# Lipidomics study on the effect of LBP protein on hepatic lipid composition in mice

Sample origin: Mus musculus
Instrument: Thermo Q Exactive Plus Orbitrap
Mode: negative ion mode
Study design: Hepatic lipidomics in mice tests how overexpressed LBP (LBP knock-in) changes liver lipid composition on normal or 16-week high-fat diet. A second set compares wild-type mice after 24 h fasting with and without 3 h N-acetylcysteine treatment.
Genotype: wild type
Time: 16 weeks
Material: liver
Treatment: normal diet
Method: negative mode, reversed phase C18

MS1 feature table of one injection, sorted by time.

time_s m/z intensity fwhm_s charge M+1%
580 808.5068 2.6e6 6 1 47
580 876.4936 1.1e6 7 1 47
580 944.4812 5.3e5 7 1 56
580 798.4782 2.6e5 6 - -
581 812.5397 6.7e5 10 1 50
584 452.9199 3.5e5 12 - -
584 446.9029 2.6e5 29 - -
585 316.9456 6.1e5 30 - -
585 378.9158 4.6e5 30 - -
585 812.5778 4.3e5 7 1 47
585 242.9416 4.2e5 33 - -
585 310.9288 3.3e5 33 - -
585 900.4937 3.1e5 11 - -
587 764.5193 2.4e6 10 1 48
587 832.5068 6.1e5 10 1 50
587 248.9587 5.6e5 32 - -
587 394.8880 4.1e5 33 - -
588 913.5769 7.3e5 7 1 51
588 838.5923 4.8e5 7 1 49
590 816.5720 2.6e6 7 1 48
590 884.5589 5.2e5 7 - -
591 887.5605 2.8e6 7 1 53
591 955.5488 3.5e5 7 1 69
592 878.5866 1.7e7 7 1 56
592 946.5742 3.1e6 7 1 56
592 1014.5617 1.3e6 7 1 51
592 855.5903 4.9e5 8 - -
592 868.5585 4.2e5 7 1 64
592 1008.5451 2.6e5 7 1 61
592 936.5464 2.5e5 7 1 66
594 1082.5485 5.1e5 7 1 58
594 904.6027 3.8e5 5 1 47
594 491.3561 3.0e5 12 1 35
595 722.5090 3.4e6 7 1 46
595 790.5352 3.1e5 8 - -
596 790.4958 6.8e5 7 1 46
596 858.4828 3.0e5 7 1 45
598 752.5192 1.9e6 7 1 46
598 766.5348 1.3e6 7 1 42
598 820.5070 3.5e5 7 1 46
